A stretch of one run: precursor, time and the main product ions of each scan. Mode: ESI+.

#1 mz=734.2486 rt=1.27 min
strong (>30%): 616.1758
medium (5-30%): 638.1546 674.2271 734.2526
weak (<5%): 617.1829

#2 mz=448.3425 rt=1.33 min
strong (>30%): 431.1737 448.3413
medium (5-30%): 223.0495 319.0483 335.1766 375.1113
weak (<5%): 271.2038 279.1142

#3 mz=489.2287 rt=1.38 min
strong (>30%): 489.2271
medium (5-30%): 59.0642 416.2171 472.2852 472.3086 472.4043
weak (<5%): 105.0702 119.0870 321.2356 471.3386

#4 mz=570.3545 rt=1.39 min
strong (>30%): 570.3516
medium (5-30%): 184.0727 552.3392
weak (<5%): 104.1086 166.0626 385.2141 471.2769 535.3742 535.4077 553.3025

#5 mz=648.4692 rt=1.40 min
strong (>30%): 527.3571 613.4293 631.4426 648.4624
medium (5-30%): 257.1743 271.1890 343.2459 357.2634 441.2792
weak (<5%): 566.3314

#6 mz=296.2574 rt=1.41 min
strong (>30%): 149.0240 296.2600
medium (5-30%): 195.0635 205.0853 279.1553 279.1719 279.2363
weak (<5%): 166.0106 184.0183 240.0870

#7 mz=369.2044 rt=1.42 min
strong (>30%): 119.0865 268.1673 369.2086
medium (5-30%): 109.1022 201.1330 267.1638 286.1835 309.1896 328.1950 351.3074

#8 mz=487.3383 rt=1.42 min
strong (>30%): 470.3910 487.3378
medium (5-30%): 245.1508 263.1620 321.2400 416.3582 434.3703
weak (<5%): 265.1774 292.2380 368.3587

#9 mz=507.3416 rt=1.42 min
strong (>30%): 507.3409
medium (5-30%): 490.2294
weak (<5%): 105.0710 106.0740 119.0501 249.1130 250.1190 369.1720 370.1747 505.6621

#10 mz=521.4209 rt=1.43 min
strong (>30%): 184.0737 503.3315
medium (5-30%): 104.1078 105.1107 185.0761 503.4075
weak (<5%): 125.0002 338.2815 467.3839 485.3971

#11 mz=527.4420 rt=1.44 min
strong (>30%): 527.4401
medium (5-30%): 59.0636 491.3033
weak (<5%): 113.0948 219.1762 386.2717 468.2795 486.2990 509.2809 509.3908

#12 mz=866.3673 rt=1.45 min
strong (>30%): 638.1573 866.3650
medium (5-30%): 594.1714 656.1674
weak (<5%): 521.1422

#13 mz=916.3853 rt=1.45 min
strong (>30%): 638.1561 916.3831
medium (5-30%): 594.1613 656.1677
weak (<5%): 469.3709 520.3275 521.1324 564.1769 616.1725 630.1751

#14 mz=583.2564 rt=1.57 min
strong (>30%): 583.2488
medium (5-30%): 297.1211 496.3367 565.3788
weak (<5%): 184.0729 523.2402 530.4268 539.2703 548.4365 566.4509

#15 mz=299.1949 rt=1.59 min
strong (>30%): 299.1963
medium (5-30%): 130.9382 187.0009 243.0619
weak (<5%): 96.9512 140.0694 156.0959 169.1139 257.1193 281.0544

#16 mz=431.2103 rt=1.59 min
strong (>30%): 431.2104
medium (5-30%): 225.0485
weak (<5%): 95.0268 140.9866 161.0719 161.0965 337.1924 371.1772 373.2085 390.1555

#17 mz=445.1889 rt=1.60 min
strong (>30%): 445.1890
medium (5-30%): 223.0522 271.2007 279.1140 333.0655 335.1785 389.1292
weak (<5%): 147.0212 205.0411 215.1519

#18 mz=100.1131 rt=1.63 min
strong (>30%): 55.0578 83.0875 100.1146
weak (<5%): 53.0416

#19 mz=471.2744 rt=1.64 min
strong (>30%): 119.0865 415.2126 471.2751
medium (5-30%): 91.0566 135.0790 286.1828 397.1992 417.3535 435.3591 454.3652

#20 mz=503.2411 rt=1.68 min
strong (>30%): 503.2456
medium (5-30%): 59.0661 105.0714 119.0879 279.2022 383.1839 444.2693 485.4061 486.3069
weak (<5%): 467.3099

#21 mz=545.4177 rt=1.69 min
strong (>30%): 486.2654 545.4159
medium (5-30%): 146.9810 340.2907 485.2742
weak (<5%): 113.0971 184.0763 527.3323 527.4001 528.2908

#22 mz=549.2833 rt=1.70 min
strong (>30%): 549.2823
medium (5-30%): 59.0627 437.1948
weak (<5%): 349.2153 493.2380 513.2975 513.3419 531.4289 532.1989 532.2703

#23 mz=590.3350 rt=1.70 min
strong (>30%): 435.1696 469.3147 491.2250 590.3389
medium (5-30%): 183.0409 228.9994 379.1107 493.4128 530.1292 573.4399

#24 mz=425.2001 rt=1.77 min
strong (>30%): 239.1498 240.1524 408.3411 425.1987
medium (5-30%): 89.0616 133.0867 134.0911 365.1891 407.3363 408.2573

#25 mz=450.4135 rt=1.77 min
strong (>30%): 88.1142 409.1667 414.3415 433.1602 450.4161
medium (5-30%): 85.0290 349.2086 391.2815 415.3254 433.3314

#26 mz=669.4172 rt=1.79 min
strong (>30%): 669.4183
medium (5-30%): 365.1862 616.1719
weak (<5%): 329.2220 557.1396 609.4543 633.2475 652.1703 652.2816 652.3429

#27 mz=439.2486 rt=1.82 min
strong (>30%): 319.1928 439.2446
medium (5-30%): 135.0793 207.1002 379.2158
weak (<5%): 133.0655 159.1154 263.1288 305.1746 422.3561

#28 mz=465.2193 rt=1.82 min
strong (>30%): 220.1245 235.1474 331.1447 465.2162
medium (5-30%): 119.0872 197.0715 237.1632 281.1095 313.1347 448.3517

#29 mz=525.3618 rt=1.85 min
strong (>30%): 525.3636
medium (5-30%): 184.0740 185.0804 186.0761 507.3571
weak (<5%): 59.0623 235.1516 331.1485 452.1600 489.4318

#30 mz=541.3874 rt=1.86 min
strong (>30%): 541.3842
medium (5-30%): 219.1733 263.2391 281.2477 317.2670 488.4153 505.4250 506.4251 523.4365
weak (<5%): 470.4070

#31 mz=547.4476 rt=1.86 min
strong (>30%): 547.4416
medium (5-30%): 323.2747 487.3044
weak (<5%): 184.0715 267.2158 305.2705 443.3115 487.1928 512.3572 529.4260

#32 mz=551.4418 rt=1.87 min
strong (>30%): 184.0715 534.2892 551.4364
medium (5-30%): 59.0647 119.0875 438.1895 439.1905 491.3089 533.4070 534.4029

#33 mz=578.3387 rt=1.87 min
strong (>30%): 88.1135 578.3345
medium (5-30%): 435.1652 449.1444 491.2336
weak (<5%): 298.2726 379.1069 393.0782 457.2047 561.2791

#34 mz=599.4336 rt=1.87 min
strong (>30%): 319.1934 599.4408
medium (5-30%): 59.0635 219.1724 470.2174 526.2867
weak (<5%): 163.1096 364.1883 470.2439 582.4339

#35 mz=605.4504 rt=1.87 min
strong (>30%): 325.2098
medium (5-30%): 570.4230
weak (<5%): 88.1128 324.1770 387.1781 545.3039

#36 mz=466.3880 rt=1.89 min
strong (>30%): 403.3549 413.3422 431.3506 449.3628 466.3855
medium (5-30%): 235.1474 236.1525 279.2316 389.3433 395.3277

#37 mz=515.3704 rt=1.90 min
strong (>30%): 515.3694
medium (5-30%): 235.1330 247.1662 265.1776 273.1815 458.1595 459.1577 462.4008 498.4221
weak (<5%): 291.1902

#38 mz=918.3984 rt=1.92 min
strong (>30%): 638.1625 918.4026
medium (5-30%): 510.3602 521.1443 656.1626
weak (<5%): 285.6994 594.1441 594.1634 616.1683

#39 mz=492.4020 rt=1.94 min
strong (>30%): 229.0026 436.1714
medium (5-30%): 183.0427 251.1999 363.1725 419.2332 435.1704 457.3653 475.2956 475.3788

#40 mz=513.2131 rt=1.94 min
strong (>30%): 457.1494 513.2116
weak (<5%): 184.0748 495.3549 496.4120

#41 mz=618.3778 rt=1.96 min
strong (>30%): 618.3753
medium (5-30%): 88.1139 531.2729
weak (<5%): 88.0767 119.0863 397.1968 411.1756 533.3368 558.1609 559.1644

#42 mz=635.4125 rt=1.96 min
strong (>30%): 635.4086
medium (5-30%): 618.1788
weak (<5%): 133.0874 184.0738 500.1609 532.2665 550.3149 553.2512 573.1816 617.3615

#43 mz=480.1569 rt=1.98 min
strong (>30%): 207.0307 223.0636 281.0492 297.0832 355.0733 371.1011 463.1322
medium (5-30%): 339.2860 445.1242 480.1520

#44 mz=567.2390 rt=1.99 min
strong (>30%): 567.2371
medium (5-30%): 59.0644 377.3349 507.3313 526.2465 532.4396 549.4481 550.4344
weak (<5%): 422.3377 464.2230

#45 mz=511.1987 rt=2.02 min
strong (>30%): 184.0732 493.3467
medium (5-30%): 104.1080 105.1110 124.9997 185.0758 328.2926 455.1330 511.1955
weak (<5%): 86.0975

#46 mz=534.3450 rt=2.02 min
strong (>30%): 475.2668 534.3420
medium (5-30%): 433.1534 474.2640
weak (<5%): 104.1072 105.1096 146.9799 329.2957 377.0884 489.2244

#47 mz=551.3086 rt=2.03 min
strong (>30%): 534.2803 551.3070
medium (5-30%): 119.0876 120.0885 383.1867
weak (<5%): 121.0911 264.1347 399.2029 400.2123 533.2407

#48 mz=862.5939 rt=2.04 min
strong (>30%): 532.3334
medium (5-30%): 332.2798 473.2632 827.5440 862.5862
weak (<5%): 531.2625 533.3289 741.4747

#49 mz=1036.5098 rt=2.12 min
strong (>30%): 531.2726 548.2983 1036.5060
medium (5-30%): 397.2005
weak (<5%): 119.0855 411.1797

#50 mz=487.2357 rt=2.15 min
strong (>30%): 487.2358
medium (5-30%): 217.0981 235.1087 281.0680
weak (<5%): 133.0411 149.0324 151.0534 199.1688 427.1934 431.1808

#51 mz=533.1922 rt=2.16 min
strong (>30%): 231.1734 382.1824 533.1898
medium (5-30%): 119.0846 161.0957 175.1110 474.2651
weak (<5%): 328.2954 473.2634

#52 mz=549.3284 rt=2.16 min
strong (>30%): 119.0860 532.2761
medium (5-30%): 120.0891 133.0650 263.1277 264.1308 398.2034 412.1818
weak (<5%): 307.1170 397.1995

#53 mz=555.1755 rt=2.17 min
strong (>30%): 555.1729
medium (5-30%): 404.1651

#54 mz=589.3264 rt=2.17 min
strong (>30%): 589.3252
medium (5-30%): 59.0638
weak (<5%): 531.2741 587.4433

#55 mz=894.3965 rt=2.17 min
strong (>30%): 638.1579 894.3958
medium (5-30%): 594.1682 656.1665
weak (<5%): 521.1396

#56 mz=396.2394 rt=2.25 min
strong (>30%): 295.1940
medium (5-30%): 287.2383 355.2166 379.2838
weak (<5%): 269.2258 313.2068 336.2209 379.3263 396.2424

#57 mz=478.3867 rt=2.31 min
strong (>30%): 88.1124 478.3869
medium (5-30%): 461.3177
weak (<5%): 88.0796 322.2200 425.3259 443.2575 443.3526 450.2068 460.1819

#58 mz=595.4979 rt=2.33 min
strong (>30%): 559.4688 560.4765 577.4771 595.4890
medium (5-30%): 279.2288 316.1998 405.3718 535.3544 542.4540 578.4812

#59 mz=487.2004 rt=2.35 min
strong (>30%): 487.1984
medium (5-30%): 219.0517 353.1246
weak (<5%): 307.2247 321.2137 367.2471 443.2026 470.2611 470.3835 485.6628

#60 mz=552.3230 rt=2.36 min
strong (>30%): 552.3204
medium (5-30%): 88.1138 184.0683 235.1500 455.1370 459.0368 496.3255 511.3134 535.2961 535.4352

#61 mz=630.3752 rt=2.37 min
strong (>30%): 630.3765
medium (5-30%): 100.1134 119.0841 307.1111 385.2258 397.1937 531.2756 595.1184
weak (<5%): 411.1780 455.3294

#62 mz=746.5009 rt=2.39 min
strong (>30%): 746.5026
medium (5-30%): 227.1284 399.2365 553.3474 626.4444 686.3160 686.4557
weak (<5%): 383.2463 569.3392 702.4849

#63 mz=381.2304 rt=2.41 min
strong (>30%): 321.2097
medium (5-30%): 381.2296
weak (<5%): 322.2094 339.2208

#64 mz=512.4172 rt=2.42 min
strong (>30%): 327.1998 512.4152
medium (5-30%): 133.0857 177.1123 223.1682 441.3691 459.3774 477.3879 495.3891 495.4180

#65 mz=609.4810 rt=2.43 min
strong (>30%): 327.2256
medium (5-30%): 609.4722
weak (<5%): 489.3300 549.3455 592.3507 592.4711

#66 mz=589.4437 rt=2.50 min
strong (>30%): 59.0635 589.4405
medium (5-30%): 531.2692
weak (<5%): 526.2780 587.4447

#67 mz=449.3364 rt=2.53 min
strong (>30%): 59.0627
medium (5-30%): 177.1252 282.1486 337.0300 368.3489 432.2754
weak (<5%): 59.0890

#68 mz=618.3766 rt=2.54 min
strong (>30%): 618.3716
medium (5-30%): 88.1134 531.2692
weak (<5%): 88.0777 119.0844 133.0627 340.2581 397.2032 411.1799 559.1758

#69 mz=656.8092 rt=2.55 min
strong (>30%): 583.2443 637.3038 639.3088 640.3127
medium (5-30%): 581.2374 582.2427 584.2499 616.1744 654.3247 656.8072

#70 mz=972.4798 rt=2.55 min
strong (>30%): 637.3027
medium (5-30%): 581.2407 638.3074 654.3278 972.4741
weak (<5%): 655.3348

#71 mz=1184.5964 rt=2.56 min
strong (>30%): 531.2733 1184.5940
medium (5-30%): 397.1994 548.3012
weak (<5%): 119.0855 411.1803 637.3063

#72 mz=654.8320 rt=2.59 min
strong (>30%): 581.2410 582.2446 637.3028 638.3066
medium (5-30%): 525.1792 526.1821
weak (<5%): 337.0234 393.0854 469.1165

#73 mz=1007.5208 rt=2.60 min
strong (>30%): 637.3025 724.4072
medium (5-30%): 369.2970 370.3004 581.2407 638.3077 654.3300 725.4122 947.5079 1007.5157

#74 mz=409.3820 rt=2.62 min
strong (>30%): 149.0246 195.1221 196.1260 392.2892 392.3461
medium (5-30%): 89.0605 133.0869 134.0896 150.0268 177.1109

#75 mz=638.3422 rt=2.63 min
strong (>30%): 582.2462
medium (5-30%): 337.0228 393.0868 525.1771 526.1833 581.2419
weak (<5%): 338.0268 394.0909 470.1200 621.3113

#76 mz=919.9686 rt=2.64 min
strong (>30%): 531.2756 532.2740 637.3015 638.3124
medium (5-30%): 119.0848 548.3064 581.2406 582.2429 654.3375 655.3376

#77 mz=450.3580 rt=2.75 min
strong (>30%): 59.0642
medium (5-30%): 60.0649 60.0849 141.1271 377.0892 391.2769 415.3356 415.3514 433.1611 433.1787

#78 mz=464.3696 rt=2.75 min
strong (>30%): 74.0982 429.3303
medium (5-30%): 88.1143 171.1398 415.3370
weak (<5%): 155.1147 447.1222

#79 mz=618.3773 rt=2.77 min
strong (>30%): 88.1141 618.3729
medium (5-30%): 531.2739
weak (<5%): 88.0777 119.0875 263.1250 397.1991 559.1699 601.3098

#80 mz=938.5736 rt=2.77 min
strong (>30%): 531.2739 938.5785
medium (5-30%): 119.0871 391.2829 397.1999 411.1761 548.3051 715.2962

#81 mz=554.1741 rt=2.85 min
strong (>30%): 355.0692 371.1005
medium (5-30%): 207.0315 223.0632 266.9980 281.0501 297.0814 519.1389 537.1474 554.1754

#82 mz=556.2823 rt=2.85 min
strong (>30%): 373.0990 539.2529
medium (5-30%): 159.0794 355.0695 356.0674 357.0674 371.0989 372.0999 483.1919 556.2747

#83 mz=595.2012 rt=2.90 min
strong (>30%): 595.2007
medium (5-30%): 59.0637 184.0766 279.2285 488.0373 535.3813 551.2703 560.4572 560.4839 578.4702

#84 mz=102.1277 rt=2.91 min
strong (>30%): 60.0479 102.1294
medium (5-30%): 58.0691 60.0845 74.0985
weak (<5%): 72.0850

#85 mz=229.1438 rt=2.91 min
strong (>30%): 59.0630 96.0914 127.9587 128.1040 187.1454 212.0926
medium (5-30%): 69.0364 100.0855 127.0885 194.1627

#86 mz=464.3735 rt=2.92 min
strong (>30%): 464.3794
medium (5-30%): 74.0987 184.0715 223.0648 429.3708 447.1213
weak (<5%): 125.0026 429.0869 447.3458 447.3818

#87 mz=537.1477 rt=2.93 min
strong (>30%): 281.0504 371.1099 481.1585
medium (5-30%): 229.0294 269.1373 282.0623 292.8723 355.0611 403.2112 403.2211

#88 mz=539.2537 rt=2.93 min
strong (>30%): 504.4126 522.4222
medium (5-30%): 104.1068 184.0731 185.0809 392.3507 468.3919 477.2475 521.3691 539.2502

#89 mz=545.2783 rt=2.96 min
strong (>30%): 435.1687 545.2776
medium (5-30%): 183.0403 229.0022 379.1011
weak (<5%): 165.0301 361.0993

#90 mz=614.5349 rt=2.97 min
strong (>30%): 281.2469 317.2664 561.4896 579.4940 597.5037 614.5323
medium (5-30%): 245.2257 263.2377 299.2589 437.3954

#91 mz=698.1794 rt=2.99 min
strong (>30%): 638.1551 698.1785
medium (5-30%): 521.1400 594.1708 656.1784
weak (<5%): 498.1423 579.1488 625.2643 638.2990 656.1514

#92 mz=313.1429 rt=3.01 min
strong (>30%): 91.0555 149.0244 313.1442
medium (5-30%): 205.0850
weak (<5%): 121.0230 121.0313 121.0416 123.0484 127.0883 239.0715

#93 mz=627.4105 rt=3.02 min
strong (>30%): 219.1745 627.4139
medium (5-30%): 567.2158 610.3907
weak (<5%): 236.1561 413.2699 434.3696 505.1772 567.2630 567.3609

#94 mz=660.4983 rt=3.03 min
strong (>30%): 369.2262 387.2371 455.3756 483.3672 625.4655 643.4761 660.4980
medium (5-30%): 171.1008 227.1271 313.2724

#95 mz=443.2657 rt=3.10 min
strong (>30%): 323.2258 443.2673
medium (5-30%): 309.2109 383.2447
weak (<5%): 341.2348

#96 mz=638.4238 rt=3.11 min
strong (>30%): 638.4268
medium (5-30%): 59.0639 582.2595 621.3133
weak (<5%): 184.0755 321.0251 337.1806 585.2316 594.1690 603.0780

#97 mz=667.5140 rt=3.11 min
strong (>30%): 323.2262 607.4966 667.5167
medium (5-30%): 309.2097 383.2481
weak (<5%): 341.2335

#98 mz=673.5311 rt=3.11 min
strong (>30%): 329.2425 673.5349
medium (5-30%): 367.2823 389.2631 613.5004

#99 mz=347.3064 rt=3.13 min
strong (>30%): 329.2932 330.0067
medium (5-30%): 98.9824 209.9444 255.2496 262.2612 264.1113 312.3027 327.2931 330.2797

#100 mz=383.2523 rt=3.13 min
strong (>30%): 323.2239 383.2515
weak (<5%): 324.2302 341.2355

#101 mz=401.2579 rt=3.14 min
strong (>30%): 312.2871 323.2263
medium (5-30%): 341.2307 341.3637 343.2007 365.3282 383.2407 383.3441 384.3444 401.2526

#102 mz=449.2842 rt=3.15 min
strong (>30%): 59.0638 367.2789 389.2550 449.2892
medium (5-30%): 104.9919 307.2449 315.2259
weak (<5%): 356.0846

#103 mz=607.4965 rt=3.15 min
strong (>30%): 323.2232 607.4914
weak (<5%): 263.1558 341.2294

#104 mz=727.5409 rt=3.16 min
strong (>30%): 667.5151
medium (5-30%): 309.2101 323.2256 383.2493 443.2653 607.4899 727.5352

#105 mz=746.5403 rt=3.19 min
strong (>30%): 617.4210 746.5390
medium (5-30%): 113.0960 599.4131 729.5080
weak (<5%): 95.0866 343.2537 513.3448 686.4910 705.4589

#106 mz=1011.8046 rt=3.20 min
strong (>30%): 667.5142 1011.8076
medium (5-30%): 727.5369
weak (<5%): 309.2099 635.4859 653.4909 951.7878

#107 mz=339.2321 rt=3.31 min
strong (>30%): 219.0148 256.1492 281.1550 283.1679 339.2333
medium (5-30%): 114.9604 121.0651 158.9965 256.9674 321.1815

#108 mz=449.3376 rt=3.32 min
strong (>30%): 59.0634 449.3344
weak (<5%): 260.9661 350.3411 366.1916 414.3159 431.3236 432.3435

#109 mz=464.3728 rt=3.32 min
strong (>30%): 74.0981 464.3714
medium (5-30%): 88.1115 171.1332 207.0283 223.0568 341.0201 429.0767 447.1097
weak (<5%): 417.3206

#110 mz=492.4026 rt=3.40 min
strong (>30%): 102.1287 363.1698 433.2719 475.2979 492.3998
medium (5-30%): 86.0980 125.0022 251.0473 307.1064 419.2317

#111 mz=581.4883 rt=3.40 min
strong (>30%): 581.4863
medium (5-30%): 59.0648 545.5010
weak (<5%): 88.1160 524.3680 525.3720 563.4789

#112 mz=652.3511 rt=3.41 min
strong (>30%): 652.3448
medium (5-30%): 88.1152
weak (<5%): 88.0825 250.1736 305.1429 589.3648 635.3090 635.3452

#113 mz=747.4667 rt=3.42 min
strong (>30%): 562.2570 618.3164 674.3814 730.4432 747.4700
medium (5-30%): 276.0991 438.1954 506.1918 544.2378 600.3186

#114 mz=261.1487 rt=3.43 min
strong (>30%): 98.9757 140.0023 158.9968
medium (5-30%): 99.9806 141.0025 159.0272 159.9981 160.0415 201.0569 220.0503

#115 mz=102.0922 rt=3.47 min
strong (>30%): 60.0478
medium (5-30%): 58.0684 60.0848 74.0987 102.0929
weak (<5%): 72.0818

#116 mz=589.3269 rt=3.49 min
strong (>30%): 589.3260
medium (5-30%): 59.0631
weak (<5%): 119.0865 313.2426 531.2780 572.3341 572.4286

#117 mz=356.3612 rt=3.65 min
strong (>30%): 59.0628 339.3240 356.3589
medium (5-30%): 88.1129 227.1268 253.1447 298.3130 303.2274 321.2808 338.2406

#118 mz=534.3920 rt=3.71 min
strong (>30%): 88.1161 397.0470 517.2150
medium (5-30%): 88.0745 397.2040 411.1156 439.1349
weak (<5%): 143.1133 143.1471 144.1570

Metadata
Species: Homo sapiens
Study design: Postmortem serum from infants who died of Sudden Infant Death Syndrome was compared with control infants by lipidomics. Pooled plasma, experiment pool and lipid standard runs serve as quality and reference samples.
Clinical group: control (non-SIDS death)
Method: positive mode
Material: postmortem serum
Study: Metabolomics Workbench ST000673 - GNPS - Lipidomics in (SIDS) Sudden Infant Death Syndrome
